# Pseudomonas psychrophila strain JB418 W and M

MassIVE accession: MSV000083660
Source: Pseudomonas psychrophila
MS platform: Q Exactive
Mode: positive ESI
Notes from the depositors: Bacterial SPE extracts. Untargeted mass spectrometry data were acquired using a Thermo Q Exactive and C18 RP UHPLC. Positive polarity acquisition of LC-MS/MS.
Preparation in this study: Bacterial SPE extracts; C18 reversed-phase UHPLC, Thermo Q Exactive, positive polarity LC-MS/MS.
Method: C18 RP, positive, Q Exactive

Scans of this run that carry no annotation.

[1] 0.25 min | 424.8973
53.057:4; 90.977:100; 220.935:57; 288.923:16

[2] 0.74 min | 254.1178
90.977:57; 120.900:5; 195.113:15; 225.916:7; 254.118:100

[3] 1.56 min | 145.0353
55.935:9; 72.937:4; 84.960:11; 90.948:7; 97.008:6; 121.967:4; 122.019:100

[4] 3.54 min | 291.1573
100.803:3; 236.358:4; 291.157:100

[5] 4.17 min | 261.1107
54.040:5; 55.952:5; 58.961:6; 62.070:5; 70.065:8; 91.864:6; 91.869:8; 94.969:6; 205.205:5; 237.909:20; 248.154:7; 261.110:100

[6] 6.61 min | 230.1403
64.978:11; 66.093:5; 80.913:6; 138.103:7; 148.087:6; 230.140:100

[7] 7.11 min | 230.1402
56.017:5; 64.978:12; 76.901:6; 124.087:8; 125.041:6; 148.087:15; 230.140:100

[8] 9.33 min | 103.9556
62.930:100; 66.276:4; 66.439:5; 77.452:5

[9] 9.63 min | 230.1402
78.094:7; 122.061:7; 148.087:17; 230.140:100

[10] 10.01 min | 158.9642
74.012:5; 90.977:100; 102.092:7; 131.086:6

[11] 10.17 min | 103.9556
62.930:100; 95.049:7

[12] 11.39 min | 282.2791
90.120:5; 91.867:6; 203.180:5; 209.078:10; 282.278:100

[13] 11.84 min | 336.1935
64.978:100; 79.091:4; 90.977:5; 124.087:15; 149.071:6; 172.087:4; 200.952:12; 213.113:45; 254.141:7; 295.167:8; 313.175:4; 336.193:90

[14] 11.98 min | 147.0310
64.928:10; 97.008:4; 105.954:6; 122.019:5; 123.965:46; 124.015:100; 142.026:9; 147.031:3
